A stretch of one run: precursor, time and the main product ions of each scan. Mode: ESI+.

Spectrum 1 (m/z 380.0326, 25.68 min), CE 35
mass/charge:
311.967
Height:
100

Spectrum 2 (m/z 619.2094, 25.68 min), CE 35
mass/charge:
233.048 234.794 273.018 275.203 295.164 308.121 309.173 311.121 399.264 456.675 471.459 476.752 502.873 519.094 537.942 575.256 594.079 601.334
Height:
6 6 5 4 10 100 47 6 4 12 6 4 5 4 10 9 4 22

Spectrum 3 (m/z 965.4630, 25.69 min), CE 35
mass/charge:
378.299 443.992 530.533 608.392 658.152 744.785 752.534 762.999 767.359 784.349 791.442 803.420 829.132 846.958 850.628 880.614 909.659 910.840 921.212 935.758 947.427 949.464
Height:
13 9 14 10 11 14 16 18 28 22 25 37 16 9 25 13 20 20 37 22 100 19

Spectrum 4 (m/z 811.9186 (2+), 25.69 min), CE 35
mass/charge:
666.177 666.935 680.568 681.483 723.236 728.233 736.641 737.333 737.977 789.058 793.759 794.395 996.477 1066.528 1067.545 1164.426 1165.558 1166.450 1222.582 1223.590
Height:
8 13 68 10 15 8 36 100 23 25 9 9 5 7 7 5 15 18 6 7

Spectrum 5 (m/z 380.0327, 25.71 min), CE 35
mass/charge:
311.944
Height:
100

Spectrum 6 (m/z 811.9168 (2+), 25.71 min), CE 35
mass/charge:
666.140 666.974 680.232 680.901 723.210 728.437 736.771 737.485 738.462 789.013 793.792 794.458 802.580 1066.437 1164.508 1165.561 1166.528 1167.471 1222.573 1223.593
Height:
5 13 23 50 15 11 45 100 5 26 9 10 5 7 5 12 22 4 6 6

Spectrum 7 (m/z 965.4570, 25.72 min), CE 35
mass/charge:
552.415 610.014 622.078 623.503 641.201 656.751 658.253 670.621 678.185 694.830 697.273 759.212 767.105 772.842 803.304 886.478 887.462 907.606 921.299 928.966 933.284 947.274
Height:
16 14 11 10 28 10 56 16 23 32 15 14 17 10 20 12 14 19 23 19 53 100

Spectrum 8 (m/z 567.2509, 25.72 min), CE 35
mass/charge:
284.171 548.961
Height:
100 8

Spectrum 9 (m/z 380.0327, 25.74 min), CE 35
mass/charge:
311.891
Height:
100

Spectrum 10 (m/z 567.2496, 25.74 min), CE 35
mass/charge:
284.171 549.216
Height:
100 6

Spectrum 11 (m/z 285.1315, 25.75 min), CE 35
mass/charge:
147.090 148.060
Height:
97 100

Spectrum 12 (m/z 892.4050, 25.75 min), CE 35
mass/charge:
456.412 520.492 568.242 625.253 627.359 644.295 712.503 730.081 736.984 748.397 752.328 761.074 789.322 802.735 810.427 817.788 838.629 842.353 856.314 869.744 874.177 874.777
Height:
22 20 35 15 20 35 23 44 27 14 40 37 29 27 17 21 24 68 16 51 100 33

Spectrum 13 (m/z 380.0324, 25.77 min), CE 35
mass/charge:
311.959
Height:
100

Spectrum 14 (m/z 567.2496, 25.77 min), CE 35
mass/charge:
284.247 549.308
Height:
100 6

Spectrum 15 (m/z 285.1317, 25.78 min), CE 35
mass/charge:
147.052 148.058
Height:
100 87

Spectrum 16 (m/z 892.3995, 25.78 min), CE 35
mass/charge:
284.269 502.260 519.549 531.232 537.183 553.040 591.420 612.513 644.326 711.941 712.626 730.322 738.448 761.720 762.464 770.081 772.587 774.247 802.982 818.158 872.269 874.436
Height:
17 18 15 22 33 20 23 25 19 23 24 86 40 48 19 31 30 26 100 25 41 50

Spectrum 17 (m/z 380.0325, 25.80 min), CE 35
mass/charge:
311.954
Height:
100

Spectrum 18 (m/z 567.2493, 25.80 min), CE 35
mass/charge:
284.223 548.671
Height:
100 5

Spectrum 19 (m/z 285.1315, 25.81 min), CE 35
mass/charge:
147.054 148.060
Height:
96 100

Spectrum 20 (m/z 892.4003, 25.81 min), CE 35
mass/charge:
549.373 550.341 568.403 610.380 626.467 644.169 660.204 668.044 669.641 730.266 737.608 752.203 761.311 800.654 802.826 808.713 817.916 843.048 848.373 856.347 869.299 874.374
Height:
8 15 17 22 7 24 10 8 11 32 25 20 10 12 26 9 51 25 17 31 9 100

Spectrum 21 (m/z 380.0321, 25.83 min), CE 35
mass/charge:
311.931
Height:
100

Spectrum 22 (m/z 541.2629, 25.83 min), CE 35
mass/charge:
404.849 453.780 456.201 474.705 482.231 483.818 489.065 491.331 492.230 497.689 498.362 509.604 519.734 525.579 529.046
Height:
6 11 13 6 4 5 10 100 5 27 19 75 7 72 5

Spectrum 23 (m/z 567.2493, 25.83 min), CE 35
mass/charge:
284.238 319.075 397.993 485.958 543.667 549.245 553.919
Height:
100 18 4 11 4 15 13

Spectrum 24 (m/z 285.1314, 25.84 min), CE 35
mass/charge:
147.048 148.034
Height:
100 86

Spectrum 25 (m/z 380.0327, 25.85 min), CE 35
mass/charge:
311.982
Height:
100

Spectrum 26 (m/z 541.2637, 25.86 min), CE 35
mass/charge:
404.779 407.178 453.687 456.342 482.114 483.572 491.356 497.665 498.354 509.681 522.737 525.648 533.414
Height:
9 5 7 13 15 6 100 18 6 68 5 60 4

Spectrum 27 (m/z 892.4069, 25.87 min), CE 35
mass/charge:
297.241 567.306 568.484 596.223 611.447 630.404 643.915 672.252 676.029 712.661 730.445 752.896 761.106 762.078 809.189 817.105 818.783 856.069 859.077 860.245 869.220 874.289
Height:
25 21 21 22 30 24 18 16 34 47 97 20 25 23 24 31 40 15 22 24 16 100

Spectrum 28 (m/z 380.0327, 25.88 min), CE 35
mass/charge:
311.974
Height:
100

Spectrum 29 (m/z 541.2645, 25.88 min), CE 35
mass/charge:
405.177 407.095 456.310 474.780 482.196 484.086 489.079 490.905 491.531 497.872 509.724 523.331 524.805 525.769 529.364 533.550
Height:
4 4 11 6 12 6 6 6 100 42 72 6 7 64 8 5

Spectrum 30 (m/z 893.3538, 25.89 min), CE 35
mass/charge:
448.260 460.157 490.137 522.192 595.332 613.160 645.192 770.070 825.093 843.292 849.250 861.077
Height:
6 7 9 6 4 100 87 8 8 9 4 78

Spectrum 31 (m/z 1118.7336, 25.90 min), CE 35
mass/charge:
391.762 582.323 730.321 775.232 777.795 795.307 887.589 924.776 941.460 956.511 971.556 1080.945 1085.877
Height:
55 16 23 19 52 16 13 17 23 41 26 100 36

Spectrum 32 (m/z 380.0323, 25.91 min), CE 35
mass/charge:
311.968
Height:
100

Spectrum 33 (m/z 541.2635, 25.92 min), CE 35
mass/charge:
405.101 407.170 453.917 456.173 475.144 482.310 484.116 491.461 497.954 509.752 524.802 525.856 529.302
Height:
15 5 4 12 6 14 7 100 38 72 5 46 5

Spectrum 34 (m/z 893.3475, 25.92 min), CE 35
mass/charge:
448.248 490.091 613.148 645.176 738.147 770.214 825.122 843.103 861.136
Height:
6 7 93 100 5 11 8 9 87

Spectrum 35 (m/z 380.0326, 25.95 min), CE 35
mass/charge:
311.923
Height:
100

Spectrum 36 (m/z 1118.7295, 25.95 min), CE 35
mass/charge:
410.303 521.252 682.191 772.680 794.357 872.068 894.139 1074.864 1081.042 1086.153
Height:
55 60 13 9 18 31 10 25 100 57

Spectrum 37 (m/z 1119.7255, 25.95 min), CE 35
mass/charge:
566.305 599.738 670.333 788.510 795.279 813.029 852.590 885.557 893.404 903.395 915.486 956.341 957.370 981.395 990.295 1005.404 1057.443 1083.096 1087.641 1101.155
Height:
13 14 27 50 10 21 14 14 21 13 21 16 100 32 26 34 43 9 7 13

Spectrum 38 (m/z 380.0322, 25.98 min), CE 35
mass/charge:
311.919
Height:
100

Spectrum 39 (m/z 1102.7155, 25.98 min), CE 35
mass/charge:
339.380 485.302 486.239 504.395 599.443 607.467 608.360 647.287 648.334 665.232 666.338 892.203 893.370 971.339 989.370 1043.487 1044.437 1074.393 1084.530
Height:
7 25 18 5 5 5 12 24 35 58 100 14 8 8 11 4 27 6 51

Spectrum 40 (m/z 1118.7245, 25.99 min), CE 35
mass/charge:
593.042 648.537 664.131 691.441 724.348 746.286 756.124 762.333 776.333 782.434 794.274 912.604 919.376 938.624 956.194 983.956 1058.357 1064.152 1082.133 1100.411 1103.880
Height:
18 14 8 24 19 16 77 17 16 43 24 77 29 57 100 70 13 34 21 37 17

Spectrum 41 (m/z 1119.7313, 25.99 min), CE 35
mass/charge:
378.348 493.037 643.349 656.485 721.016 775.414 776.307 793.182 795.104 813.655 862.381 885.241 895.225 930.377 938.313 939.664 957.538 1007.644 1037.959 1069.159 1087.558 1101.589
Height:
15 15 24 34 19 21 50 17 94 58 58 98 17 27 47 100 67 18 20 33 20 21

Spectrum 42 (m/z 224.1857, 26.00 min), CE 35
mass/charge:
178.037 183.052 196.984 206.110 207.064 208.094 209.971
Height:
14 33 5 17 100 44 8

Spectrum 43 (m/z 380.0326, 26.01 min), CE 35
mass/charge:
311.935
Height:
100

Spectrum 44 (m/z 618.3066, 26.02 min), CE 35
mass/charge:
285.243 299.207 368.256 386.243 453.377 471.252 489.151 600.164
Height:
5 6 4 6 29 100 29 6

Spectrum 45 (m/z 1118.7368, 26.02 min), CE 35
mass/charge:
368.448 571.423 606.437 633.321 749.372 758.147 762.770 776.549 852.203 908.118 938.218 944.260 953.702 956.294 956.979 961.419 1032.187 1100.587
Height:
15 16 5 7 12 26 8 16 11 13 13 13 12 28 5 20 27 100

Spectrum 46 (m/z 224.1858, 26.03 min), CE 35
mass/charge:
178.080 183.023 196.158 196.999 206.176 207.154 208.065
Height:
14 53 6 8 11 100 59

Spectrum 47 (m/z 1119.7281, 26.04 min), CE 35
mass/charge:
422.341 570.351 688.234 689.067 732.006 765.684 777.089 777.699 795.557 822.977 828.545 868.586 921.461 925.207 939.355 957.193 959.713 969.358 999.500 1044.314 1075.386 1101.684
Height:
42 56 38 52 17 43 51 82 35 33 92 81 49 38 52 100 54 33 44 25 25 87

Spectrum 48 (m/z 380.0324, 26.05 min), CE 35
mass/charge:
311.995
Height:
100

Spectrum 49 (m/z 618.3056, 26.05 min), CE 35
mass/charge:
285.241 299.196 368.213 386.177 453.287 471.277 489.195 600.274
Height:
5 6 4 8 31 100 30 5

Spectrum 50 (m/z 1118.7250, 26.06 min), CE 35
mass/charge:
676.840 713.506 794.120 804.176 881.321 885.420 893.739 955.342 956.330 1074.511 1100.359
Height:
12 5 24 10 11 17 18 30 5 9 100

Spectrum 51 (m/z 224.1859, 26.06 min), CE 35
mass/charge:
178.092 183.012 188.985 193.160 196.901 207.012 208.122
Height:
12 18 5 4 9 100 35

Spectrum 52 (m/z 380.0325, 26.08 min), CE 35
mass/charge:
311.934
Height:
100

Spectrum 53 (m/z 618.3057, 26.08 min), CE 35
mass/charge:
285.179 299.245 368.293 386.198 453.246 471.251 489.128 600.284
Height:
6 7 5 7 29 100 29 6

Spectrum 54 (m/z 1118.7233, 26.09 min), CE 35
mass/charge:
373.197 542.360 604.121 605.170 671.546 687.489 701.283 794.367 800.338 853.698 955.463 956.499 1074.303 1082.814 1100.454
Height:
34 38 23 10 14 14 23 100 28 15 14 68 43 14 92

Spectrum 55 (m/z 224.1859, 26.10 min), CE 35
mass/charge:
178.114 183.024 207.129 208.034
Height:
8 30 100 28

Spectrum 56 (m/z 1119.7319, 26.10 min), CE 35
mass/charge:
642.103 651.308 673.484 795.251 813.296 911.742 917.658 924.589 939.232 957.249 983.546 1037.058 1056.669 1075.209 1101.400
Height:
7 9 13 71 27 32 10 9 15 100 12 5 15 21 24

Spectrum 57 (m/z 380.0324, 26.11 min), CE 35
mass/charge:
311.962
Height:
100

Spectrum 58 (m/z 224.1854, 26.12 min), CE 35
mass/charge:
153.178 178.081 182.966 188.061 206.143 207.126 208.167
Height:
5 16 28 6 9 100 43

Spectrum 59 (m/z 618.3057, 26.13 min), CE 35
mass/charge:
285.018 299.201 308.173 368.351 386.215 453.260 471.285 489.166 600.305
Height:
4 7 5 5 10 32 100 30 10

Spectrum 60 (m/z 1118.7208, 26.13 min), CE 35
mass/charge:
339.397 564.900 573.344 683.084 708.663 740.822 794.376 818.611 840.585 938.606 956.272 988.493 1100.280
Height:
21 27 8 21 11 13 63 5 10 5 63 4 100

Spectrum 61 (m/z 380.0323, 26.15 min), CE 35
mass/charge:
311.927
Height:
100

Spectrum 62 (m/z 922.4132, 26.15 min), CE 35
mass/charge:
515.347 566.166 567.962 580.368 612.256 650.116 662.180 690.568 715.235 721.738 738.165 756.082 760.265 767.945 786.200 789.805 790.844 800.050 844.727 890.084 901.080 904.306
Height:
14 30 16 16 14 17 37 23 21 16 11 15 100 10 17 42 14 20 18 47 37 68

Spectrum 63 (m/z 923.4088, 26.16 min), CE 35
mass/charge:
412.027 521.187 599.526 626.316 634.323 640.530 641.510 656.406 657.508 665.307 699.107 759.649 761.480 769.829 805.274 829.651 833.340 841.314 877.089 878.949 905.368 906.203
Height:
34 11 38 29 13 12 27 16 41 13 21 28 29 29 13 27 29 40 26 32 100 16

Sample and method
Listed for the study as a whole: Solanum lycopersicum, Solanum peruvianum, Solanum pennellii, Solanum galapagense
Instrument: LTQ-FT (Thermo Fisher Scientific)
This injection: organism: Solanum pimpinellifolium; cultivar: LA1589; tissue: fruit
Study: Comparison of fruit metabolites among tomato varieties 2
